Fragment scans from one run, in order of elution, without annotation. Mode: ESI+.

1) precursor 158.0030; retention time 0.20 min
-----
158.0034 ... 16
148.0190 ... 11
125.0029 ... 999
116.0057 ... 24
111.9688 ... 22
106.9925 ... 536
97.0082 ... 355
84.9604 ... 19
79.0220 ... 16
78.9979 ... 241
63.0031 ... 31
60.9874 ... 16
-----

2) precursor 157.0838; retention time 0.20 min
-----
157.0838 ... 277
151.9606 ... 22
144.9664 ... 29
137.0124 ... 18
133.9503 ... 22
126.9557 ... 42
116.0057 ... 107
107.0005 ... 26
97.0083 ... 19
88.9530 ... 10
86.0972 ... 31
79.0221 ... 999
70.9427 ... 18
63.9987 ... 33
61.0117 ... 116
53.9401 ... 53
-----

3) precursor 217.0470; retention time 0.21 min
-----
217.0478 ... 470
211.9895 ... 79
203.7626 ... 46
200.9034 ... 40
174.9847 ... 546
157.0112 ... 999
109.9974 ... 41
98.9758 ... 52
87.1004 ... 50
84.9604 ... 787
79.0224 ... 307
61.0116 ... 344
-----

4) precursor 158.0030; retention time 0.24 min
-----
158.0035 ... 16
125.0027 ... 999
116.0055 ... 17
111.9688 ... 17
106.9924 ... 509
97.0081 ... 357
84.9604 ... 15
79.0220 ... 17
78.9978 ... 220
63.0030 ... 26
60.9873 ... 13
-----

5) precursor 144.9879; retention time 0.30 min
-----
135.9285 ... 17
134.9199 ... 562
123.9916 ... 571
116.9094 ... 97
114.9865 ... 439
105.9817 ... 23
102.9482 ... 17
90.9482 ... 43
89.9407 ... 18
79.0220 ... 585
72.9379 ... 53
71.9301 ... 34
70.9587 ... 36
63.9986 ... 40
62.0194 ... 999
61.0115 ... 82
-----

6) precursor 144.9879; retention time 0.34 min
-----
137.9435 ... 13
135.9280 ... 22
134.9561 ... 14
134.9198 ... 571
123.9916 ... 618
116.9095 ... 91
115.9820 ... 22
114.9865 ... 477
105.9813 ... 18
90.9484 ... 36
79.0219 ... 585
72.9379 ... 53
71.9302 ... 29
70.9586 ... 40
63.9987 ... 43
63.0227 ... 15
62.0194 ... 999
61.0116 ... 88
-----

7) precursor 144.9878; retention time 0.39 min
-----
137.9438 ... 17
135.9279 ... 18
134.9198 ... 581
123.9916 ... 554
116.9095 ... 106
115.9821 ... 15
114.9864 ... 429
105.9810 ... 25
90.9483 ... 33
89.9405 ... 17
79.0219 ... 584
72.9378 ... 48
71.9302 ... 40
70.9587 ... 42
63.9986 ... 38
62.0194 ... 999
61.0116 ... 87
55.9353 ... 15
-----

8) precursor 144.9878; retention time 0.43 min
-----
137.9434 ... 19
135.9279 ... 17
134.9198 ... 572
123.9916 ... 620
116.9094 ... 107
114.9864 ... 418
105.9814 ... 21
102.9482 ... 19
90.9482 ... 44
79.0219 ... 578
74.9536 ... 14
72.9379 ... 51
71.9301 ... 37
70.9586 ... 52
63.9986 ... 38
62.0193 ... 999
61.0116 ... 72
55.9353 ... 15
-----

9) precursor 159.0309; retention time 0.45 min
-----
127.0069 ... 13
118.0019 ... 53
117.0032 ... 104
116.0055 ... 38
108.9967 ... 25
107.9983 ... 25
86.0041 ... 15
81.0177 ... 978
80.0253 ... 13
79.0220 ... 999
65.9945 ... 37
63.9986 ... 32
63.0074 ... 15
61.0115 ... 17
-----

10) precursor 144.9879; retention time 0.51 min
-----
134.9199 ... 570
123.9917 ... 610
116.9809 ... 18
116.9094 ... 108
115.9819 ... 24
114.9865 ... 466
105.9817 ... 23
100.0763 ... 22
90.9484 ... 47
89.9407 ... 22
79.0220 ... 599
72.9379 ... 42
71.9303 ... 29
70.9586 ... 43
63.9985 ... 38
62.0194 ... 999
61.0116 ... 81
55.9353 ... 15
-----

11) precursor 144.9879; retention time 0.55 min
-----
137.9433 ... 15
135.9283 ... 13
134.9198 ... 554
123.9916 ... 602
116.9812 ... 15
116.9096 ... 99
114.9864 ... 433
105.9812 ... 26
90.9483 ... 39
79.0219 ... 609
72.9378 ... 47
71.9301 ... 35
70.9587 ... 51
63.9987 ... 35
63.0227 ... 14
62.0194 ... 999
61.0116 ... 83
-----

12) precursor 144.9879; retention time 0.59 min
-----
137.9437 ... 18
135.9280 ... 19
134.9198 ... 561
123.9916 ... 675
116.9095 ... 111
115.9818 ... 15
114.9865 ... 512
105.9815 ... 24
100.0761 ... 20
90.9483 ... 41
79.0219 ... 613
72.9378 ... 44
71.9300 ... 33
70.9587 ... 51
63.9986 ... 33
62.0194 ... 999
61.0116 ... 85
55.9353 ... 19
-----

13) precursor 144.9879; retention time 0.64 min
-----
137.9435 ... 15
134.9199 ... 549
123.9917 ... 649
116.9095 ... 98
115.9820 ... 23
114.9865 ... 423
105.9814 ... 20
102.9486 ... 16
90.9483 ... 48
89.9406 ... 14
79.0220 ... 562
72.9379 ... 52
71.9301 ... 36
70.9587 ... 47
63.9987 ... 33
62.0194 ... 999
61.0115 ... 77
-----

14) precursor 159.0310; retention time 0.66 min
-----
127.0076 ... 11
126.0088 ... 17
118.0019 ... 83
117.0033 ... 124
116.0056 ... 74
108.9966 ... 29
107.9980 ... 35
107.0006 ... 13
88.0008 ... 15
87.0023 ... 16
86.0043 ... 17
81.0178 ... 978
80.0253 ... 13
79.0220 ... 999
65.9945 ... 43
63.9987 ... 46
63.0073 ... 16
61.0115 ... 20
-----

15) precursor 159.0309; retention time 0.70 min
-----
127.0071 ... 13
126.0086 ... 18
118.0018 ... 108
117.0033 ... 160
116.0056 ... 67
108.9964 ... 30
107.9982 ... 45
107.0004 ... 26
95.0095 ... 11
87.0022 ... 15
86.0043 ... 25
81.0177 ... 974
79.0220 ... 999
76.9991 ... 14
65.9944 ... 32
63.9986 ... 46
63.0074 ... 16
61.0115 ... 23
-----

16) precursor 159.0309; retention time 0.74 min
-----
126.0083 ... 20
118.0018 ... 113
117.0032 ... 194
116.0057 ... 85
109.9924 ... 16
108.9965 ... 40
107.9980 ... 44
107.0006 ... 17
99.0636 ... 24
87.0023 ... 18
86.0043 ... 35
81.0177 ... 941
80.0253 ... 18
79.0219 ... 999
65.9944 ... 41
63.9986 ... 36
63.0074 ... 18
61.0116 ... 26
-----

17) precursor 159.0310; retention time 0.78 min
-----
128.9507 ... 21
126.0086 ... 28
118.0018 ... 132
117.0033 ... 216
116.0056 ... 119
108.9967 ... 50
107.9981 ... 75
107.0004 ... 37
88.0007 ... 18
87.0020 ... 20
86.0041 ... 33
81.0177 ... 934
79.0220 ... 999
65.9944 ... 39
63.9986 ... 41
63.0073 ... 20
61.0116 ... 29
55.9352 ... 24
-----

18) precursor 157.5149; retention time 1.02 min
-----
125.0107 ... 98
125.0025 ... 20
116.0055 ... 999
108.9956 ... 14
107.0002 ... 267
97.9947 ... 20
95.0094 ... 44
86.0042 ... 125
80.0253 ... 24
79.0219 ... 772
76.9989 ... 47
63.9986 ... 31
61.0116 ... 18
56.9657 ... 10
-----

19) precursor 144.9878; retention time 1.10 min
-----
134.9198 ... 519
123.9915 ... 585
122.0194 ... 98
121.9664 ... 84
116.9094 ... 103
115.9818 ... 32
114.9864 ... 468
105.9807 ... 34
100.0762 ... 43
90.9482 ... 50
79.0219 ... 631
72.9378 ... 40
71.9301 ... 24
70.9587 ... 42
63.9986 ... 39
62.9299 ... 25
62.0193 ... 999
61.0115 ... 77
-----

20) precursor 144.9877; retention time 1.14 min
-----
134.9196 ... 511
123.9914 ... 675
122.0192 ... 139
121.9663 ... 119
116.9093 ... 95
115.9819 ... 24
114.9863 ... 471
105.9813 ... 30
100.0761 ... 42
90.9481 ... 58
79.0218 ... 652
72.9378 ... 53
71.9300 ... 40
70.9587 ... 38
63.9985 ... 36
62.9298 ... 30
62.0193 ... 999
61.0115 ... 83
-----

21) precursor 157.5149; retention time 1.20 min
-----
125.0105 ... 106
125.0023 ... 33
116.0055 ... 999
108.9953 ... 13
107.0002 ... 280
97.9947 ... 30
97.0082 ... 11
95.0094 ... 45
86.0042 ... 135
80.0253 ... 17
79.0219 ... 581
76.9989 ... 57
63.9986 ... 29
61.0116 ... 18
56.9656 ... 11
-----

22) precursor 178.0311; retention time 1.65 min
-----
152.9888 ... 23
146.0071 ... 63
137.0013 ... 52
134.9962 ... 154
134.9784 ... 31
133.9593 ... 39
125.0103 ... 49
118.0015 ... 29
117.9891 ... 26
116.9860 ... 478
116.0053 ... 545
107.0001 ... 199
101.0599 ... 206
99.9789 ... 33
98.9756 ... 999
86.0041 ... 23
79.0218 ... 174
56.9656 ... 53
-----

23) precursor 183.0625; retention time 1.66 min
-----
183.0627 ... 143
180.9839 ... 62
164.9699 ... 63
159.9691 ... 201
159.0066 ... 89
155.0464 ... 90
154.9467 ... 127
141.9585 ... 220
131.9740 ... 343
127.0153 ... 281
113.9638 ... 999
98.9844 ... 889
97.9691 ... 132
90.9481 ... 84
84.9603 ... 628
79.0216 ... 77
72.9379 ... 162
56.9431 ... 132
-----

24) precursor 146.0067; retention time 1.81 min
-----
125.0105 ... 121
116.0053 ... 999
108.9941 ... 21
107.9896 ... 12
107.0001 ... 252
97.9945 ... 21
95.0093 ... 72
86.0040 ... 203
79.0217 ... 32
76.9988 ... 64
70.9810 ... 14
67.9936 ... 11
62.0192 ... 13
56.9656 ... 30
-----

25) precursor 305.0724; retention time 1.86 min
-----
305.0725 ... 151
263.9051 ... 17
263.0797 ... 623
245.0690 ... 999
227.0584 ... 545
227.0069 ... 12
209.0477 ... 70
201.0430 ... 12
189.0433 ... 69
183.0325 ... 18
171.1166 ... 11
171.0323 ... 109
167.0033 ... 14
157.1004 ... 11
153.0215 ... 15
119.0854 ... 14
105.0699 ... 15
79.0219 ... 42
-----

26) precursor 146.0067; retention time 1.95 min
-----
125.0104 ... 121
122.0192 ... 12
120.0008 ... 11
118.9674 ... 13
116.0053 ... 999
108.9943 ... 27
107.0001 ... 272
97.9943 ... 22
95.0091 ... 73
86.0040 ... 185
79.0217 ... 33
76.9988 ... 67
70.9810 ... 16
67.9936 ... 18
62.0192 ... 11
56.9656 ... 32
-----

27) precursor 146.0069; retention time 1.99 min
-----
125.0105 ... 117
118.9675 ... 17
116.0054 ... 999
108.9949 ... 16
107.0002 ... 253
97.9948 ... 32
95.0093 ... 104
86.0041 ... 187
84.9603 ... 21
79.0217 ... 35
76.9987 ... 64
70.9813 ... 22
67.9937 ... 18
56.9656 ... 36
-----

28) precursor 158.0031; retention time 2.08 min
-----
125.0028 ... 999
117.0033 ... 111
116.0056 ... 850
108.9955 ... 40
107.9978 ... 36
107.0004 ... 267
106.9924 ... 513
97.9951 ... 23
97.0082 ... 334
95.0095 ... 40
86.0043 ... 153
80.0253 ... 23
79.0219 ... 45
78.9978 ... 211
76.9989 ... 56
63.0030 ... 28
60.9873 ... 19
56.9658 ... 34
-----

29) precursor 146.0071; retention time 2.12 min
-----
125.0109 ... 105
123.0230 ... 18
122.0197 ... 15
121.9666 ... 14
118.9674 ... 20
116.0057 ... 999
108.9951 ... 18
107.0005 ... 308
97.9947 ... 27
95.0095 ... 59
86.0043 ... 185
84.9604 ... 29
79.0220 ... 47
76.9989 ... 50
70.9814 ... 26
56.9657 ... 45
-----

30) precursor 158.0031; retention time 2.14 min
-----
125.0028 ... 999
117.0033 ... 87
116.0056 ... 640
108.9954 ... 27
107.9981 ... 33
107.0003 ... 203
106.9924 ... 519
97.0082 ... 347
95.0095 ... 46
86.0043 ... 96
80.0253 ... 24
79.0219 ... 41
78.9978 ... 224
76.9990 ... 36
70.9813 ... 17
63.0030 ... 35
60.9874 ... 17
56.9658 ... 25
-----

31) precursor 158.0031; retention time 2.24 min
-----
144.0257 ... 37
135.0205 ... 17
125.0028 ... 999
117.0032 ... 79
116.0056 ... 568
108.9950 ... 21
107.9984 ... 20
107.0004 ... 144
106.9924 ... 512
97.0082 ... 379
95.0095 ... 27
86.0043 ... 84
79.0219 ... 32
78.9978 ... 234
76.9989 ... 22
70.9813 ... 20
63.0030 ... 31
56.9658 ... 25
-----

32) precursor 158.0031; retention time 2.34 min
-----
125.0028 ... 999
117.0033 ... 62
116.0056 ... 417
108.9957 ... 22
107.9977 ... 15
107.0004 ... 121
106.9925 ... 553
97.0082 ... 357
95.0095 ... 27
86.0043 ... 72
80.0254 ... 15
79.0221 ... 24
78.9978 ... 236
76.9990 ... 21
70.9813 ... 20
63.0031 ... 37
60.9873 ... 20
56.9658 ... 24
-----

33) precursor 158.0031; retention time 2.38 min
-----
158.0024 ... 16
148.0180 ... 14
125.0027 ... 999
117.0032 ... 56
116.0056 ... 442
108.9954 ... 22
107.9980 ... 24
107.0003 ... 128
106.9924 ... 566
97.0082 ... 357
86.0043 ... 71
79.0219 ... 23
78.9978 ... 242
76.9990 ... 17
70.9813 ... 26
63.0030 ... 39
60.9873 ... 13
56.9658 ... 28
-----

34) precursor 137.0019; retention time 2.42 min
-----
125.0107 ... 89
120.0019 ... 23
116.0055 ... 999
108.9954 ... 41
107.9899 ... 20
107.0003 ... 386
97.9949 ... 29
95.0862 ... 16
95.0094 ... 169
86.0042 ... 559
84.9604 ... 15
81.0705 ... 15
79.0220 ... 32
76.9990 ... 168
70.9812 ... 18
67.9936 ... 24
61.0116 ... 14
56.9657 ... 62
-----

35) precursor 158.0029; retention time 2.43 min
-----
144.0255 ... 36
125.0027 ... 999
117.0030 ... 48
116.0055 ... 370
107.9983 ... 24
107.0004 ... 120
106.9924 ... 560
97.0081 ... 355
95.0094 ... 22
88.9917 ... 25
86.0042 ... 77
79.0219 ... 30
78.9977 ... 230
76.9989 ... 20
70.9813 ... 104
63.0030 ... 40
60.9872 ... 18
56.9658 ... 81
-----

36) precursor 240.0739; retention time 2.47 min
-----
231.0001 ... 37
209.0484 ... 25
197.0491 ... 31
170.9976 ... 30
152.9888 ... 117
134.9788 ... 184
127.0067 ... 26
119.0857 ... 38
107.0859 ... 34
105.0700 ... 45
95.0860 ... 32
93.0705 ... 30
84.9604 ... 37
81.0708 ... 50
79.0549 ... 27
79.0220 ... 999
63.9987 ... 41
56.9657 ... 197
-----

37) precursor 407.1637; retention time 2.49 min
-----
331.1487 ... 204
329.1331 ... 777
311.1231 ... 78
267.1337 ... 113
265.1182 ... 215
237.1236 ... 124
221.1293 ... 138
209.1291 ... 131
199.1084 ... 79
183.0776 ... 153
181.0983 ... 117
171.1142 ... 133
159.1144 ... 434
157.0988 ... 999
145.0990 ... 229
142.0757 ... 90
131.0836 ... 105
105.0687 ... 478
-----

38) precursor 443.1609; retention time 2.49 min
-----
443.1623 ... 616
405.2823 ... 31
404.1416 ... 179
273.1062 ... 999
269.2749 ... 33
263.0302 ... 33
216.0731 ... 258
193.0449 ... 346
192.0371 ... 168
167.0684 ... 217
162.9333 ... 30
159.1149 ... 50
157.1000 ... 38
145.0997 ... 32
105.0689 ... 34
79.0210 ... 307
-----

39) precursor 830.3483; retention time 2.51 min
-----
407.1647 ... 592
375.1391 ... 306
347.1443 ... 124
331.1497 ... 439
329.1342 ... 971
319.1499 ... 209
301.1395 ... 282
283.1284 ... 100
267.1346 ... 129
265.1188 ... 226
237.1241 ... 112
221.1302 ... 97
183.0782 ... 159
171.1147 ... 133
159.1148 ... 317
157.0993 ... 999
145.0994 ... 183
105.0690 ... 347
-----

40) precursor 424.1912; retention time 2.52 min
-----
331.1500 ... 413
329.1346 ... 788
319.1504 ... 314
301.1398 ... 187
283.1291 ... 140
273.1452 ... 261
265.1194 ... 382
247.1091 ... 169
237.1246 ... 280
219.1144 ... 201
181.0990 ... 161
171.1149 ... 999
169.0993 ... 190
161.1308 ... 191
159.1153 ... 206
157.0995 ... 271
145.0998 ... 161
105.0691 ... 214
-----

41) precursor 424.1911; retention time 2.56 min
-----
375.1414 ... 155
347.1445 ... 124
331.1504 ... 387
329.1342 ... 776
319.1506 ... 262
301.1394 ... 149
273.1458 ... 211
265.1188 ... 416
247.1089 ... 146
237.1246 ... 267
219.1148 ... 207
181.0984 ... 166
171.1148 ... 999
169.0993 ... 181
161.1306 ... 152
159.1150 ... 173
145.0997 ... 132
105.0693 ... 118
-----

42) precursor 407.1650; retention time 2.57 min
-----
331.1508 ... 325
329.1349 ... 803
301.1404 ... 180
283.1279 ... 247
265.1192 ... 458
247.1098 ... 234
237.1249 ... 308
221.1291 ... 166
219.1151 ... 221
209.1302 ... 156
193.0980 ... 158
181.0992 ... 215
171.1149 ... 999
169.0992 ... 258
159.1147 ... 319
157.0995 ... 469
145.0997 ... 225
105.0691 ... 332
-----

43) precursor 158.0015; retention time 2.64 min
-----
158.0009 ... 15
144.0244 ... 19
125.0016 ... 999
117.0023 ... 54
116.0045 ... 319
108.9941 ... 15
106.9993 ... 99
106.9915 ... 546
97.0072 ... 357
88.9909 ... 17
86.0034 ... 59
79.0212 ... 21
78.9970 ... 241
76.9980 ... 22
70.9806 ... 49
63.0024 ... 35
60.9867 ... 16
56.9652 ... 50
-----

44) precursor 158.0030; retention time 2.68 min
-----
144.0258 ... 17
125.0027 ... 999
117.0031 ... 37
116.0055 ... 369
108.9959 ... 18
107.9979 ... 15
107.0002 ... 88
106.9925 ... 546
97.0081 ... 384
95.0094 ... 23
88.9916 ... 15
86.0042 ... 47
79.0219 ... 18
78.9977 ... 232
70.9813 ... 52
63.0030 ... 35
60.9873 ... 18
56.9658 ... 43
-----

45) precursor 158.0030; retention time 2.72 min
-----
158.0029 ... 15
148.0187 ... 15
144.0260 ... 16
125.0027 ... 999
117.0032 ... 50
116.0056 ... 283
107.0003 ... 89
106.9925 ... 525
97.0081 ... 357
95.0096 ... 17
86.0043 ... 42
79.0219 ... 19
78.9978 ... 230
76.9988 ... 17
70.9813 ... 43
63.0031 ... 38
60.9872 ... 17
56.9658 ... 39
-----

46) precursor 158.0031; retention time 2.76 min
-----
158.0026 ... 15
125.0028 ... 999
117.0033 ... 39
116.0057 ... 274
108.9960 ... 14
107.9979 ... 11
106.9925 ... 599
97.0082 ... 370
95.0098 ... 13
88.9919 ... 12
86.0043 ... 50
79.0218 ... 15
78.9978 ... 248
76.9990 ... 12
70.9813 ... 41
63.0031 ... 35
60.9875 ... 20
56.9657 ... 37
-----

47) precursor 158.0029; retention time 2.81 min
-----
144.0255 ... 16
125.0026 ... 999
117.0029 ... 36
116.0054 ... 271
108.9955 ... 15
107.9980 ... 13
107.0001 ... 68
106.9923 ... 528
97.0080 ... 383
95.0095 ... 14
86.0041 ... 39
79.0219 ... 14
78.9977 ... 231
76.9989 ... 12
70.9812 ... 38
63.0029 ... 40
60.9872 ... 20
56.9657 ... 38
-----

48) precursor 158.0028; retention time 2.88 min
-----
158.0024 ... 18
148.0187 ... 11
144.0255 ... 13
125.0026 ... 999
117.0031 ... 36
116.0054 ... 255
107.9982 ... 16
107.0001 ... 86
106.9924 ... 558
97.0080 ... 332
95.0094 ... 13
86.0041 ... 43
79.0217 ... 15
78.9977 ... 232
70.9812 ... 41
63.0030 ... 34
60.9872 ... 18
56.9657 ... 45
-----

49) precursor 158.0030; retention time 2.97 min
-----
158.0020 ... 15
144.0260 ... 13
125.0025 ... 999
117.0029 ... 42
116.0053 ... 268
107.0000 ... 80
106.9923 ... 541
97.0079 ... 354
95.0092 ... 17
88.9912 ... 13
86.0041 ... 49
79.0216 ... 13
78.9976 ... 224
76.9988 ... 14
70.9811 ... 39
63.0029 ... 38
60.9872 ... 15
56.9656 ... 35
-----

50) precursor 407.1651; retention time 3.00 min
-----
407.1639 ... 114
331.1500 ... 248
329.1342 ... 967
301.1404 ... 131
255.1349 ... 202
237.1244 ... 186
227.1404 ... 131
209.1297 ... 325
195.1147 ... 158
183.1147 ... 198
173.1301 ... 169
171.1147 ... 571
169.0989 ... 201
159.1150 ... 310
157.0993 ... 999
145.0997 ... 205
105.0690 ... 396
99.0433 ... 229
-----

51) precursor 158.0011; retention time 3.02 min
-----
158.0024 ... 15
144.0258 ... 12
125.0028 ... 999
117.0033 ... 31
116.0057 ... 265
107.0003 ... 96
106.9926 ... 536
97.0082 ... 341
95.0094 ... 13
88.9913 ... 12
86.0043 ... 51
79.0220 ... 17
78.9978 ... 230
76.9989 ... 11
70.9813 ... 45
63.0031 ... 38
60.9874 ... 21
56.9658 ... 38
-----

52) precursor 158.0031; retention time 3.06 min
-----
152.9888 ... 14
134.9786 ... 26
125.0029 ... 999
117.0031 ... 35
116.0057 ... 222
111.0443 ... 25
106.9926 ... 597
102.0919 ... 83
97.0082 ... 343
88.9918 ... 14
86.0044 ... 41
79.0220 ... 14
78.9979 ... 253
70.9814 ... 40
63.0031 ... 40
60.9873 ... 18
57.0709 ... 26
56.9658 ... 78
-----

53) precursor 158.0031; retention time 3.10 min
-----
144.0261 ... 16
125.0028 ... 999
117.0033 ... 56
116.0056 ... 310
108.9954 ... 19
107.0003 ... 87
106.9926 ... 541
102.0918 ... 36
97.0082 ... 358
95.0094 ... 15
88.9916 ... 16
86.0043 ... 53
79.0218 ... 13
78.9978 ... 229
70.9813 ... 47
63.0031 ... 35
60.9873 ... 20
56.9658 ... 41
-----

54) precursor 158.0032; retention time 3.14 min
-----
158.0029 ... 13
148.0185 ... 11
144.0255 ... 13
125.0027 ... 999
117.0032 ... 32
116.0056 ... 233
108.9952 ... 12
106.9924 ... 549
102.0921 ... 11
97.0081 ... 370
95.0094 ... 12
86.0042 ... 32
78.9978 ... 233
76.9989 ... 14
70.9813 ... 38
63.0031 ... 32
60.9873 ... 18
56.9658 ... 33
-----

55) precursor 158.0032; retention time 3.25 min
-----
158.0036 ... 14
148.0184 ... 12
144.0261 ... 11
125.0029 ... 999
117.0036 ... 37
116.0058 ... 230
106.9927 ... 549
97.0083 ... 370
95.0098 ... 15
86.0044 ... 34
79.0220 ... 10
78.9979 ... 244
76.9991 ... 11
70.9815 ... 29
63.0031 ... 34
60.9874 ... 16
56.9659 ... 36
-----

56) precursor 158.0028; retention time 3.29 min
-----
158.0028 ... 11
148.0184 ... 12
144.0259 ... 12
125.0028 ... 999
117.0034 ... 27
116.0057 ... 222
107.0004 ... 73
106.9926 ... 536
97.0082 ... 351
95.0097 ... 14
86.0043 ... 29
79.0219 ... 11
78.9978 ... 228
76.9991 ... 11
70.9814 ... 31
63.0031 ... 37
60.9873 ... 21
56.9658 ... 36
-----

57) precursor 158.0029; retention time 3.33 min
-----
158.0034 ... 15
148.0188 ... 12
144.0257 ... 14
125.0030 ... 999
117.0036 ... 36
116.0059 ... 229
108.9958 ... 14
106.9927 ... 526
97.0084 ... 369
95.0099 ... 10
88.9920 ... 11
86.0044 ... 42
78.9980 ... 240
76.9989 ... 12
70.9814 ... 35
63.0031 ... 31
60.9875 ... 16
56.9659 ... 32
-----

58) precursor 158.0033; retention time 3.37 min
-----
158.0031 ... 17
148.0188 ... 11
125.0030 ... 999
117.0035 ... 30
116.0059 ... 245
107.0005 ... 72
106.9927 ... 550
97.0084 ... 348
95.0096 ... 14
86.0045 ... 32
79.0219 ... 12
78.9980 ... 238
76.9990 ... 12
70.9815 ... 28
63.0032 ... 32
60.9875 ... 16
58.0662 ... 12
56.9659 ... 34
-----

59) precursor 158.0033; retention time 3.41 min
-----
158.0036 ... 16
144.0259 ... 14
125.0030 ... 999
117.0034 ... 22
116.0059 ... 167
108.9960 ... 10
106.9927 ... 508
97.0084 ... 356
95.0097 ... 15
88.9919 ... 14
86.0044 ... 33
78.9980 ... 216
76.9990 ... 10
70.9815 ... 42
63.0032 ... 34
60.9875 ... 17
58.0661 ... 11
56.9659 ... 35
-----

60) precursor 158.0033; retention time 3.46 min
-----
158.0030 ... 16
148.0188 ... 11
144.0259 ... 13
125.0029 ... 999
117.0036 ... 25
116.0058 ... 219
106.9926 ... 552
97.0083 ... 365
88.9916 ... 12
86.0044 ... 33
79.0221 ... 10
78.9979 ... 252
70.9814 ... 37
63.0031 ... 33
60.9873 ... 16
58.0662 ... 11
56.9659 ... 32
-----

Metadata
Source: Tabernaemontana coffeoides
MS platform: Q Exactive
Material: leaves
Method: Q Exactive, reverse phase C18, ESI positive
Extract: ethyl acetate (100%)
Dataset: sdiv ecometabolomics toydataset
Tags: ecometabolomics
